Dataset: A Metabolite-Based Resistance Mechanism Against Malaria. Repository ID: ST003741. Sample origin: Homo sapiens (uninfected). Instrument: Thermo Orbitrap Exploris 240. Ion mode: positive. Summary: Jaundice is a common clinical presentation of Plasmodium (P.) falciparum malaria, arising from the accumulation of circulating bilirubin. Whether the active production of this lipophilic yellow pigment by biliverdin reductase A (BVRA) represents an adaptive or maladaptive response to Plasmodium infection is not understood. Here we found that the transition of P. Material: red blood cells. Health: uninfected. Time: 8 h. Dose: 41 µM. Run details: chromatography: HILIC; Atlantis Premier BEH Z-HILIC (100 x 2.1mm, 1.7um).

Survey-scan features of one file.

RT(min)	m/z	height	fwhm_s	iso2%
7.09	212.0680	7.0e4	9	-
7.10	146.0809	4.0e5	10	-
7.10	114.0660	2.3e5	18	-
7.10	196.0941	1.3e5	8	-
7.10	204.2260	7.2e4	13	-
7.10	176.0081	6.5e4	11	-
7.12	170.9696	1.7e5	7	-
7.12	160.0342	1.0e5	8	-
7.12	121.0847	9.2e4	6	-
7.12	165.0509	6.0e4	8	-
7.13	120.0838	4.3e5	6	-
7.13	278.1164	2.2e5	9	-
7.13	158.0921	1.8e5	8	-
7.13	186.9434	8.6e4	9	-
7.13	121.0903	7.6e4	5	-
7.13	601.3179	7.1e4	6	-
7.15	74.0784	5.7e5	5	-
7.15	130.1588	3.1e5	6	-
7.15	228.1590	7.8e4	9	-
7.18	115.1228	3.1e5	8	-
7.19	113.1071	3.9e5	58	-
7.19	170.1172	3.2e5	4	-
7.19	166.0859	7.9e4	13	-
7.21	241.1640	6.9e4	7	-
7.23	194.1172	4.9e5	28	-
7.23	83.0602	2.0e5	28	-
7.24	170.1172	4.7e5	6	-
7.24	117.1384	9.2e4	37	-
7.24	144.1381	7.3e4	54	-
7.26	121.0873	3.8e5	7	-
7.27	84.9111	2.4e5	6	-
7.27	240.1802	1.2e5	35	-
7.27	190.1434	8.1e4	6	-
7.27	210.1962	7.8e4	37	-
7.29	115.1228	3.2e5	8	-
7.29	185.9831	2.4e5	25	-
7.29	64.0156	2.1e5	34	-
7.29	184.1805	1.8e5	45	-
7.30	184.9852	2.9e5	16	-
7.30	182.1648	1.2e5	38	-
7.32	174.1121	4.3e5	10	-
7.32	163.1094	1.9e5	7	-
7.32	114.0911	1.3e5	50	-
7.32	164.1188	1.3e5	8	-
7.32	163.1179	9.7e4	6	-
7.32	157.1333	8.2e4	23	-
7.33	184.0941	4.8e5	8	-
7.33	162.1086	2.9e5	5	-
7.33	162.1063	1.4e5	6	-
7.33	162.1051	8.0e4	7	-
7.33	409.1534	6.4e4	6	-
7.35	214.1434	8.2e4	11	-
7.36	284.2063	1.0e5	74	-
7.36	112.0948	1.0e5	77	-
7.36	217.1042	9.8e4	21	-
7.36	156.1493	6.4e4	41	-
7.36	116.1068	6.1e4	44	-
7.36	145.1697	5.9e4	46	-
7.38	83.0602	2.1e5	16	-
7.38	165.0577	7.1e4	9	-
7.40	215.1386	2.6e5	6	-
7.40	143.1541	1.2e5	36	-
7.40	189.1230	9.4e4	11	-
7.41	116.0704	5.2e5	7	-
7.41	305.1477	4.4e5	7	37
7.41	113.1071	3.9e5	8	-
7.41	72.0806	2.6e5	6	-
7.41	125.9376	1.5e5	8	-
7.41	144.9819	7.2e4	17	-
7.43	194.1172	5.2e5	12	-
7.43	162.1153	4.0e5	12	-
7.43	90.0911	1.2e5	7	-
7.43	127.9350	6.9e4	8	-
7.43	414.1671	6.1e4	5	-
7.44	258.8989	7.0e4	5	-
7.46	132.1016	4.4e5	4	-
7.46	246.0160	4.4e5	5	39
7.46	116.0704	3.5e5	19	-
7.46	163.1092	2.7e5	3	-
7.46	264.8440	6.2e4	4	-
7.47	102.0911	3.0e5	5	-
7.47	79.9895	2.9e5	4	-
7.47	102.1275	2.2e5	41	-
7.47	163.1185	1.8e5	3	-
7.47	230.1514	1.3e5	5	-
7.47	246.1081	7.8e4	7	-
7.47	315.1561	6.9e4	10	-
7.49	85.0282	1.8e5	4	-
7.49	367.9901	5.9e4	4	-
7.50	233.0781	4.6e5	10	7
7.50	140.9945	2.8e5	5	-
7.50	202.1434	2.6e5	9	-
7.50	162.1207	1.2e5	5	-
7.50	284.0291	8.7e4	5	-
7.50	201.0650	7.3e4	4	-
7.52	132.1016	4.0e5	5	-
7.52	190.1433	3.0e5	7	-
7.52	321.1304	1.7e5	17	-
7.52	165.0541	1.7e5	6	-
7.52	189.0520	1.1e5	12	-
